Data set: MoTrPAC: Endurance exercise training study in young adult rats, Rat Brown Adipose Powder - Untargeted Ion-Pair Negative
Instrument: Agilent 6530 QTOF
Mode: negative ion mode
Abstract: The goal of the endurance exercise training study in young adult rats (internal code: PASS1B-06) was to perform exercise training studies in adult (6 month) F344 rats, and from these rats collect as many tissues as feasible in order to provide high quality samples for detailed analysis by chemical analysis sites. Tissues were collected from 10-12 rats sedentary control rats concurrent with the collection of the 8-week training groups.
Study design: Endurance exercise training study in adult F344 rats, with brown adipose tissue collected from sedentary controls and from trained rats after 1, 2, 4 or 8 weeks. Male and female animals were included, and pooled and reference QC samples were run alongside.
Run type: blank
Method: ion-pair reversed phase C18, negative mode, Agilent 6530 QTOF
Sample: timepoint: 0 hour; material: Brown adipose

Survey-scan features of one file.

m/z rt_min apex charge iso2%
407.014 7.71 1.7e3 - -
740.943 7.71 1.5e3 - -
499.137 7.71 1.4e3 - -
410.984 7.71 1.4e3 - -
210.927 7.71 1.3e3 - -
336.177 7.71 1.3e3 - -
650.946 7.71 1.2e3 - -
164.889 7.71 1.2e3 - -
623.974 7.71 1.2e3 - -
532.978 7.71 1.2e3 - -
460.191 7.72 3.1e3 - -
564.979 7.72 2.5e3 - -
185.044 7.72 2.4e3 - -
441.031 7.72 2.0e3 - -
682.951 7.72 1.8e3 - -
508.980 7.72 1.7e3 - -
452.933 7.72 1.7e3 - -
588.986 7.72 1.7e3 - -
486.967 7.72 1.6e3 - -
500.959 7.72 1.5e3 - -
602.940 7.72 1.4e3 - -
504.939 7.72 1.4e3 - -
514.956 7.72 1.3e3 - -
560.957 7.72 1.3e3 - -
585.938 7.72 1.2e3 - -
563.987 7.72 1.2e3 - -
457.150 7.74 2.9e3 - -
481.987 7.74 2.7e3 - -
408.984 7.74 2.4e3 - -
549.025 7.74 1.9e3 - -
463.164 7.74 1.8e3 - -
373.175 7.74 1.7e3 - -
543.006 7.74 1.5e3 - -
526.959 7.74 1.4e3 - -
580.927 7.74 1.3e3 - -
634.929 7.74 1.3e3 - -
301.007 7.74 1.3e3 - -
472.004 7.76 2.5e3 - -
547.990 7.76 2.1e3 - -
421.000 7.76 2.0e3 - -
474.144 7.76 1.9e3 - -
179.964 7.76 1.8e3 - -
485.956 7.76 1.5e3 - -
218.982 7.76 1.4e3 - -
543.950 7.76 1.4e3 - -
519.012 7.76 1.2e3 - -
282.958 7.76 1.2e3 - -
532.921 7.76 1.2e3 - -
237.951 7.77 2.8e3 - -
216.855 7.77 2.1e3 - -
401.955 7.77 1.9e3 - -
377.967 7.77 1.7e3 - -
421.201 7.77 1.6e3 - -
307.998 7.77 1.5e3 - -
465.987 7.79 3.4e3 - -
483.964 7.79 3.1e3 - -
301.982 7.79 3.1e3 - -
375.146 7.79 2.2e3 - -
565.964 7.79 1.6e3 - -
671.980 7.79 1.2e3 - -
468.962 7.81 1.7e3 - -
352.245 7.82 1.6e3 - -
428.945 7.84 1.8e3 - -
386.961 7.84 1.4e3 - -
222.952 7.86 3.2e3 - -
326.193 7.86 1.7e3 - -
240.925 7.89 1.2e3 - -
393.118 7.92 1.8e3 - -
243.899 7.96 3.0e3 - -
905.746 8.09 1.6e3 - -
820.770 8.17 2.1e3 - -
826.786 8.21 1.2e3 - -
990.725 8.26 1.2e3 - -
1160.680 8.26 1.2e3 - -
358.198 8.44 2.5e3 - -
862.047 8.45 1.2e3 - -
868.060 8.47 1.4e3 - -
310.904 8.49 1.2e3 - -
424.069 8.54 1.7e3 - -
360.073 8.55 2.9e3 - -
723.154 8.55 1.9e3 - -
461.000 8.55 1.5e3 - -
99.926 8.55 1.5e3 - -
443.077 8.55 1.5e3 - -
531.028 8.55 1.4e3 - -
431.033 8.55 1.2e3 - -
230.869 8.57 3.7e3 - -
200.859 8.57 2.3e3 - -
525.012 8.57 1.2e3 - -
132.923 8.59 2.9e3 - -
131.944 8.60 1.3e3 - -
115.921 8.64 3.6e3 - -
692.091 8.67 1.3e3 - -
868.064 8.74 1.4e3 - -
343.971 8.77 1.2e3 - -
741.809 8.95 2.6e3 - -
352.245 8.95 1.6e3 - -
280.158 8.97 2.4e3 - -
409.041 9.00 1.2e3 - -
346.294 9.05 1.3e3 - -
248.009 9.10 1.2e3 - -
327.037 9.12 1.3e3 - -
316.921 9.14 2.3e3 - -
395.882 9.15 2.1e3 - -
245.034 9.20 1.9e3 - -
87.045 9.22 1.4e3 - -
820.769 9.25 2.5e3 - -
990.724 9.30 1.9e3 - -
565.838 9.34 2.7e3 - -
905.747 9.45 2.1e3 - -
650.814 9.50 2.5e3 - -
480.859 9.52 2.5e3 - -
112.986 9.52 1.3e3 - -
1160.679 9.52 1.2e3 - -
735.792 9.57 2.3e3 - -
826.786 9.59 2.4e3 - -
1081.718 9.59 1.3e3 - -
132.923 9.64 1.4e3 - -
996.741 9.65 1.5e3 - -
656.831 9.67 3.8e3 - -
486.876 9.67 3.5e3 - -
1075.701 9.69 1.5e3 - -
571.854 9.70 3.3e3 - -
193.171 9.70 1.3e3 - -
911.764 9.72 2.0e3 - -
401.899 9.75 3.5e3 - -
295.028 9.77 1.3e3 - -
375.226 9.79 2.3e3 - -
93.049 9.79 1.6e3 - -
222.016 9.79 1.5e3 - -
119.036 9.82 1.9e3 - -
373.876 9.82 1.2e3 - -
96.961 9.84 3.3e3 - -
326.193 9.84 3.0e3 - -
424.125 9.87 3.5e3 1 -
543.829 9.87 1.3e3 - -
614.926 9.92 2.2e3 1 -
510.999 9.93 1.7e3 - -
243.899 9.93 1.4e3 - -
441.040 9.95 1.3e3 - -
301.980 10.02 1.2e3 - -
387.025 10.13 1.5e3 - -
856.569 10.25 1.3e3 - -
426.023 10.27 2.3e3 - -
352.245 10.27 1.8e3 - -
920.522 10.28 1.5e3 - -
859.548 10.30 1.6e3 1 -
761.579 10.30 1.3e3 - -
130.944 10.32 2.4e3 - -
443.250 10.35 2.1e3 - -
764.555 10.35 1.8e3 - -
883.546 10.37 1.5e3 1 -
836.548 10.38 3.4e3 1 -
1122.996 10.52 2.1e3 - -
506.096 10.53 1.4e3 - -
812.003 10.53 1.2e3 - -
795.261 10.55 3.3e3 1 25
764.004 10.55 2.7e3 1 -
679.028 10.55 2.6e3 - -
848.983 10.55 2.3e3 - -
877.196 10.55 2.3e3 1 -
530.038 10.55 2.1e3 - -
962.172 10.55 2.1e3 - -
939.979 10.55 1.9e3 - -
1138.145 10.55 1.8e3 1 -
411.139 10.55 1.6e3 - -
591.142 10.55 1.6e3 - -
597.093 10.55 1.6e3 - -
1109.930 10.55 1.4e3 - -
1018.936 10.55 1.3e3 - -
443.065 10.55 1.3e3 - -
1024.957 10.55 1.2e3 - -
968.191 10.57 3.7e3 1 -
512.115 10.57 3.5e3 - -
594.049 10.57 3.3e3 1 -
1053.169 10.57 2.8e3 1 -
1166.358 10.57 2.4e3 1 -
509.072 10.57 2.3e3 1 -
1047.155 10.57 2.1e3 - -
1132.131 10.57 1.6e3 1 -
529.042 10.57 1.5e3 - -
531.045 10.57 1.5e3 - -
933.961 10.57 1.4e3 - -
880.238 10.57 1.3e3 3 -
792.218 10.57 1.2e3 - -
594.115 10.58 1.4e3 - -
682.068 10.58 1.2e3 - -
565.837 10.62 3.5e3 - -
735.792 10.63 3.0e3 - -
480.860 10.63 2.5e3 - -
953.042 10.63 2.5e3 1 -
429.152 10.63 1.2e3 - -
905.748 10.65 2.7e3 - -
644.091 10.65 1.5e3 - -
820.769 10.67 3.0e3 - -
990.724 10.67 2.5e3 - -
310.904 10.70 1.6e3 - -
1160.679 10.70 1.5e3 - -
1075.701 10.72 2.0e3 - -
115.920 10.73 1.4e3 - -
542.988 10.83 1.8e3 - -
527.970 10.87 1.6e3 - -
352.248 11.03 1.6e3 - -
358.198 11.07 1.2e3 - -
130.992 11.20 3.4e3 - -
459.193 11.20 2.7e3 - -
98.955 11.20 1.3e3 - -
84.992 11.20 1.3e3 - -
116.928 11.22 3.6e3 - -
241.010 11.22 3.3e3 - -
379.296 11.22 2.0e3 - -
162.982 11.22 1.8e3 - -
445.265 11.22 1.3e3 - -
178.976 11.22 1.2e3 - -
396.151 11.23 1.5e3 - -
126.988 11.27 2.8e3 - -
112.985 11.27 2.0e3 - -
142.992 11.27 1.2e3 - -
226.994 11.28 3.6e3 - -
62.987 11.28 2.0e3 - -
209.004 11.28 1.3e3 - -
1166.695 11.30 3.5e3 1 17
99.926 11.30 2.7e3 - -
125.984 11.30 1.9e3 - -
1160.679 11.30 1.8e3 - -
1071.175 11.32 1.5e3 1 -
1038.019 11.33 2.2e3 1 30
990.723 11.33 1.8e3 - -
995.975 11.33 1.3e3 - -
443.287 11.33 1.2e3 - -
868.063 11.35 2.9e3 - -
310.904 11.35 2.7e3 - -
395.881 11.35 2.2e3 - -
820.769 11.35 1.9e3 - -
128.949 11.37 2.1e3 - -
895.049 11.37 1.9e3 - -
873.065 11.37 1.6e3 - -
565.130 11.37 1.3e3 - -
1065.002 11.37 1.2e3 - -
788.089 11.38 3.1e3 1 -
339.301 11.42 3.4e3 1 -
214.181 11.43 1.5e3 - -
607.150 11.45 1.4e3 - -
862.080 11.45 1.3e3 - -
437.194 11.45 1.2e3 - -
161.913 11.47 3.6e3 - -
415.211 11.47 2.3e3 - -
692.127 11.47 1.6e3 - -
777.106 11.47 1.2e3 - -
491.199 11.50 1.2e3 - -
162.999 11.51 1.3e3 - -
882.080 11.53 3.8e3 1 -
967.056 11.53 2.9e3 - -
1052.035 11.53 2.9e3 1 13
712.124 11.53 2.4e3 1 -
369.240 11.53 2.0e3 - -
797.100 11.55 3.5e3 - -
627.146 11.55 2.0e3 1 -
1107.327 11.55 1.3e3 - -
1137.012 11.56 2.1e3 - -
343.260 11.65 2.2e3 - -
380.032 11.73 1.3e3 - -
485.333 11.75 2.4e3 1 -
995.199 11.75 1.2e3 - -
259.001 11.83 1.9e3 - -
808.597 11.86 1.4e3 - -
180.989 11.90 1.9e3 - -
244.986 11.91 3.7e3 - -
357.312 11.91 2.7e3 1 -
226.145 11.91 1.3e3 - -
343.259 11.96 3.7e3 - -
276.992 11.96 1.9e3 - -
1160.680 11.98 2.5e3 - -
141.017 11.98 2.4e3 - -
1075.702 11.98 2.2e3 - -
509.191 11.98 1.6e3 - -
143.991 12.00 2.1e3 - -
305.022 12.00 1.9e3 - -
465.987 12.01 3.7e3 - -
943.998 12.01 3.6e3 2 -
545.016 12.01 1.5e3 - -
463.015 12.03 2.8e3 1 -
468.962 12.03 1.6e3 - -
498.987 12.03 1.6e3 - -
621.001 12.03 1.5e3 - -
547.990 12.03 1.4e3 - -
423.000 12.03 1.3e3 - -
209.948 12.03 1.2e3 - -
456.997 12.05 3.8e3 - -
301.981 12.05 3.7e3 - -
559.820 12.05 3.0e3 - -
459.968 12.05 2.4e3 - -
538.998 12.05 2.1e3 - -
474.908 12.05 1.6e3 - -
676.051 12.05 1.6e3 - -
977.984 12.05 1.5e3 - -
462.945 12.05 1.2e3 - -
471.937 12.05 1.2e3 - -
425.973 12.05 1.2e3 - -
474.842 12.06 3.6e3 - -
808.029 12.06 2.9e3 - -
814.752 12.06 2.8e3 - -
380.943 12.06 2.2e3 - -
386.958 12.06 1.8e3 - -
541.973 12.06 1.6e3 - -
723.053 12.06 1.5e3 - -
978.687 12.06 1.5e3 - -
386.889 12.06 1.4e3 - -
504.932 12.06 1.2e3 - -
692.091 12.06 1.2e3 - -
729.776 12.08 3.2e3 - -
644.797 12.08 2.8e3 - -
243.899 12.08 2.6e3 - -
380.939 12.08 1.8e3 - -
389.865 12.08 1.6e3 - -
501.958 12.08 1.3e3 - -
808.736 12.10 1.5e3 - -
237.948 12.10 1.4e3 - -
984.708 12.11 2.7e3 - -
234.976 12.11 1.5e3 - -
893.007 12.13 1.3e3 - -
862.045 12.13 1.2e3 - -
395.939 12.13 1.2e3 - -
644.091 12.15 2.1e3 - -
1069.686 12.16 2.4e3 - -
899.730 12.16 2.0e3 - -
1154.663 12.18 1.6e3 - -
735.792 12.21 3.8e3 - -
119.036 12.23 1.4e3 - -
820.770 12.25 3.8e3 - -
723.132 12.25 1.5e3 - -
978.067 12.25 1.5e3 - -
424.050 12.25 1.4e3 - -
131.945 12.26 1.6e3 - -
341.001 12.26 1.3e3 - -
513.028 12.26 1.2e3 - -
893.088 12.26 1.2e3 - -
947.024 12.28 1.4e3 - -
984.080 12.28 1.3e3 - -
465.991 12.28 1.3e3 - -
427.354 12.30 1.9e3 - -
128.950 12.30 1.4e3 - -
386.230 12.31 2.2e3 - -
262.977 12.31 1.3e3 - -
484.375 12.33 1.3e3 - -
1075.702 12.35 2.9e3 - -
1160.679 12.35 2.3e3 - -
276.993 12.35 2.0e3 - -
210.150 12.36 3.8e3 - -
343.260 12.36 2.3e3 - -
410.053 12.36 2.0e3 - -
311.123 12.36 1.4e3 - -
573.043 12.36 1.3e3 - -
305.022 12.36 1.3e3 - -
408.056 12.38 3.8e3 - -
905.747 12.38 3.2e3 - -
308.996 12.41 1.2e3 - -
469.024 12.43 1.5e3 - -
567.033 12.43 1.2e3 - -
461.018 12.43 1.2e3 - -
603.036 12.45 1.3e3 - -
1009.104 12.46 3.0e3 1 -
839.149 12.46 2.5e3 - -
1003.088 12.46 1.8e3 - -
1088.067 12.46 1.7e3 - -
499.015 12.46 1.6e3 - -
551.033 12.46 1.6e3 - -
417.018 12.46 1.3e3 - -
1094.082 12.48 2.4e3 - -
918.111 12.48 2.0e3 - -
754.171 12.48 2.0e3 - -
748.153 12.48 1.8e3 - -
1179.058 12.48 1.7e3 - -
1173.045 12.48 1.6e3 - -
547.041 12.48 1.2e3 - -
833.133 12.50 1.6e3 - -
309.001 12.50 1.5e3 - -
495.024 12.51 1.9e3 - -
533.029 12.51 1.4e3 - -
899.025 12.51 1.4e3 - -
491.022 12.51 1.3e3 - -
483.020 12.51 1.3e3 - -
507.026 12.53 1.6e3 - -
339.009 12.53 1.2e3 - -
437.023 12.55 1.9e3 - -
511.028 12.55 1.9e3 - -
481.019 12.55 1.9e3 - -
465.024 12.55 1.8e3 - -
551.023 12.55 1.5e3 - -
573.038 12.55 1.5e3 - -
503.022 12.55 1.4e3 - -
563.020 12.56 1.8e3 - -
479.017 12.56 1.6e3 - -
435.017 12.56 1.5e3 - -
506.027 12.56 1.3e3 - -
990.725 12.58 3.0e3 - -
294.984 12.58 2.2e3 - -
519.035 12.58 1.6e3 - -
541.037 12.58 1.5e3 - -
603.027 12.58 1.3e3 - -
